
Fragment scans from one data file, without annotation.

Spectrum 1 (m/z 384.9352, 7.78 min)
112.9856: I = 1.000
248.9604: I = 0.322

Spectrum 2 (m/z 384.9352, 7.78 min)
112.9857: I = 1.000
248.9605: I = 0.306

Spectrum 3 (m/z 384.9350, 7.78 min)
112.9857: I = 1.000
180.9732: I = 0.186
248.9604: I = 0.330

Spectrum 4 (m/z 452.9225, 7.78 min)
113.9262: I = 0.027
114.9341: I = 0.039
115.9207: I = 0.508
116.9285: I = 0.768
117.9286: I = 0.090
118.9241: I = 0.021
118.9267: I = 0.022
248.9604: I = 0.029
316.9479: I = 0.026
353.1640: I = 0.052
355.1584: I = 1.000
356.1607: I = 0.276
357.1628: I = 0.027
423.1456: I = 0.024
440.1356: I = 0.032

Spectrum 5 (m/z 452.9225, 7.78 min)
112.9857: I = 1.000
180.9733: I = 0.272
248.9605: I = 0.587
316.9479: I = 0.416

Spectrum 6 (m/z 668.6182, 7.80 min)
57.0700: I = 0.039
69.0699: I = 0.016
71.0855: I = 0.031
81.0699: I = 0.016
83.0854: I = 0.015
85.1011: I = 0.018
95.0854: I = 0.018
283.2629: I = 0.500
311.2940: I = 0.479
668.6182: I = 1.000

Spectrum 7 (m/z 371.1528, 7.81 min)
99.9258: I = 0.054
115.9207: I = 0.328
116.9286: I = 0.020
354.1507: I = 0.012
371.1534: I = 1.000

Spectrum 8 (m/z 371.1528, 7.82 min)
369.1582: I = 0.056
371.1530: I = 1.000

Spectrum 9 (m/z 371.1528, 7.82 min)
99.9258: I = 0.057
115.9208: I = 0.338
116.9286: I = 0.019
354.1508: I = 0.015
371.1533: I = 1.000

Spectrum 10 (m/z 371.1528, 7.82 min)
99.9258: I = 0.058
115.9208: I = 0.330
116.9286: I = 0.021
371.1535: I = 1.000

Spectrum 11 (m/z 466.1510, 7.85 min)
99.9258: I = 0.190
115.9207: I = 0.124
116.9286: I = 0.295
381.1740: I = 1.000
466.1515: I = 0.436

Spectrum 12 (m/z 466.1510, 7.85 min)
99.9259: I = 0.191
115.9208: I = 0.116
116.9287: I = 0.291
381.1739: I = 1.000
466.1515: I = 0.408

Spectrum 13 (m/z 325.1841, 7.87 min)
183.0117: I = 0.045
304.9831: I = 0.025
325.1844: I = 1.000

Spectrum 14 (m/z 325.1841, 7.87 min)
183.0120: I = 0.048
304.9832: I = 0.039
325.1847: I = 1.000

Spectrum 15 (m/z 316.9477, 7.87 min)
112.9858: I = 1.000
180.9732: I = 0.131

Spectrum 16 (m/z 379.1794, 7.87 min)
97.9313: I = 0.161
113.9263: I = 0.105
114.9341: I = 0.261
367.1793: I = 0.014
379.1799: I = 1.000

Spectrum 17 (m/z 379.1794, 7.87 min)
97.9312: I = 0.146
113.9260: I = 0.095
114.9339: I = 0.243
379.1795: I = 1.000

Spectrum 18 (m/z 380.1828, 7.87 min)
97.9313: I = 0.140
113.9263: I = 0.094
114.9341: I = 0.215
380.1833: I = 1.000

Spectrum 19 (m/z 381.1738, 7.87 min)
99.9258: I = 0.191
115.9208: I = 0.117
116.9286: I = 0.295
337.1841: I = 0.010
351.1638: I = 0.006
369.1743: I = 0.009
381.1742: I = 1.000

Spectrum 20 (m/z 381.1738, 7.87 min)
99.9259: I = 0.233
115.9209: I = 0.139
116.9287: I = 0.356
337.1845: I = 0.009
351.1638: I = 0.007
369.1740: I = 0.011
381.1743: I = 1.000

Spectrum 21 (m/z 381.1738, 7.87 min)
99.9258: I = 0.170
115.9207: I = 0.109
116.9286: I = 0.266
381.1742: I = 1.000

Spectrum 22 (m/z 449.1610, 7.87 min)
99.9258: I = 0.147
115.9208: I = 0.110
116.9287: I = 0.223
144.9236: I = 0.023
381.1743: I = 1.000
449.1605: I = 0.030

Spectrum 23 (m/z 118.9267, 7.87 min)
101.9240: I = 0.077
118.9251: I = 1.000

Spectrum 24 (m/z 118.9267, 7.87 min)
101.9241: I = 0.077
118.9251: I = 1.000

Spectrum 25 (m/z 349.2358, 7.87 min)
113.9262: I = 0.033
114.9341: I = 0.054
115.9207: I = 0.614
116.9285: I = 1.000
117.9286: I = 0.112
118.9241: I = 0.026
118.9267: I = 0.030
248.9603: I = 0.024
281.2484: I = 0.119
282.2515: I = 0.024

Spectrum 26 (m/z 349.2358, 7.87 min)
281.2488: I = 0.965
305.2849: I = 0.077
349.2358: I = 1.000

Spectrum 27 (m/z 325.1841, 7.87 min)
183.0120: I = 0.042
304.9831: I = 0.052
325.1846: I = 1.000

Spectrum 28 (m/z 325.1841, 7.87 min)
183.0120: I = 0.041
304.9831: I = 0.067
325.1845: I = 1.000

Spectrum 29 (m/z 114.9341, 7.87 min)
97.9314: I = 0.180
99.9258: I = 0.044
114.9341: I = 1.000

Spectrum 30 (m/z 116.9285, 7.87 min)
99.9259: I = 0.190
100.9260: I = 0.009
116.9287: I = 1.000

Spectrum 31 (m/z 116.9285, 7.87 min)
99.9258: I = 0.184
100.9259: I = 0.012
116.9286: I = 1.000

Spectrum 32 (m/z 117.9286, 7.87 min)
100.9260: I = 0.173
101.9241: I = 0.021
117.9286: I = 1.000

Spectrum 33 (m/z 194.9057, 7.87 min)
130.9927: I = 0.140
176.8955: I = 0.299
194.9061: I = 1.000

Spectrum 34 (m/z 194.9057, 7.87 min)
130.9925: I = 0.141
176.8954: I = 0.294
194.9060: I = 1.000

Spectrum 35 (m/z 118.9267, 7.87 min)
113.9263: I = 0.027
114.9342: I = 0.052
115.9208: I = 0.519
116.9285: I = 1.000
118.9241: I = 0.026
118.9268: I = 0.030

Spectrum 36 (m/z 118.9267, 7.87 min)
101.9240: I = 0.088
118.9253: I = 1.000

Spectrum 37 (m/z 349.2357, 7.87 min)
281.2487: I = 1.000
305.2848: I = 0.086
349.2357: I = 0.978

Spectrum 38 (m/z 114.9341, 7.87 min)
97.9312: I = 0.178
99.9256: I = 0.042
114.9339: I = 1.000

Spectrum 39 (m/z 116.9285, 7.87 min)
99.9258: I = 0.187
100.9259: I = 0.009
116.9285: I = 1.000

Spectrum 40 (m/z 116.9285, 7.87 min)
99.9258: I = 0.195
100.9259: I = 0.014
116.9287: I = 1.000

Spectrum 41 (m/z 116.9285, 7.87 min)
99.9258: I = 0.193
100.9259: I = 0.014
116.9287: I = 1.000

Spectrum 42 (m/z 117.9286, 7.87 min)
100.9260: I = 0.178
101.9241: I = 0.023
117.9285: I = 1.000

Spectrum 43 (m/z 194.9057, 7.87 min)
160.9181: I = 0.057
161.9136: I = 0.155
180.9729: I = 0.388
192.9112: I = 0.048
194.9057: I = 1.000

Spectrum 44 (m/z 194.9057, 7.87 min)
116.9286: I = 0.021
130.9927: I = 0.020
176.8955: I = 0.309
194.9060: I = 1.000

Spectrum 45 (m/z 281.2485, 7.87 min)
280.9832: I = 0.066
281.2489: I = 1.000

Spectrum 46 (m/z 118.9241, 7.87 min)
101.9240: I = 0.092
118.9251: I = 1.000

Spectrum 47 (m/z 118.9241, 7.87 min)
101.9240: I = 0.096
118.9253: I = 1.000

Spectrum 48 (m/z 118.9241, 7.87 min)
101.9238: I = 0.099
118.9250: I = 1.000

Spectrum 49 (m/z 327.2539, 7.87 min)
155.1440: I = 0.079
171.1026: I = 0.695
185.1181: I = 0.881
199.1338: I = 0.058
213.1494: I = 0.079
242.9861: I = 0.074
281.2485: I = 0.071
299.2587: I = 0.063
309.2436: I = 1.000
327.2557: I = 0.053

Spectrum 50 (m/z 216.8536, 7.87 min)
216.8536: I = 1.000

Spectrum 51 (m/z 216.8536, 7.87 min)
116.9287: I = 0.311
199.8513: I = 0.694
216.8539: I = 1.000

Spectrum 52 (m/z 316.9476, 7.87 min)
112.9857: I = 1.000
180.9732: I = 0.138

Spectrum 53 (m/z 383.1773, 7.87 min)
99.9259: I = 0.079
100.9260: I = 0.067
101.9241: I = 0.081
115.9208: I = 0.046
116.9206: I = 0.033
116.9286: I = 0.090
117.9191: I = 0.043
117.9286: I = 0.094
118.9261: I = 0.114
339.1865: I = 0.008
353.1654: I = 0.006
371.1762: I = 0.007
383.1774: I = 1.000

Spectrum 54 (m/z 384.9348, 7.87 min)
112.9857: I = 1.000
180.9733: I = 0.197
248.9605: I = 0.314

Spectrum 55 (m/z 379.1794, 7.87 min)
97.9313: I = 0.171
113.9262: I = 0.104
114.9341: I = 0.269
367.1793: I = 0.013
379.1798: I = 1.000

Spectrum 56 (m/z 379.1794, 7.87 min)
97.9314: I = 0.141
113.9264: I = 0.093
114.9342: I = 0.223
379.1796: I = 1.000

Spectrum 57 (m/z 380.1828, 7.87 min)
97.9313: I = 0.152
113.9261: I = 0.096
114.9340: I = 0.232
380.1830: I = 1.000

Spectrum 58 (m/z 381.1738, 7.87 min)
99.9258: I = 0.184
115.9207: I = 0.114
116.9285: I = 0.288
337.1840: I = 0.008
369.1743: I = 0.008
381.1742: I = 1.000

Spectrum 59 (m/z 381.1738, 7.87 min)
99.9258: I = 0.199
115.9208: I = 0.129
116.9286: I = 0.325
381.1742: I = 1.000

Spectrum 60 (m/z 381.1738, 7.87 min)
99.9258: I = 0.188
115.9206: I = 0.124
116.9285: I = 0.304
381.1739: I = 1.000
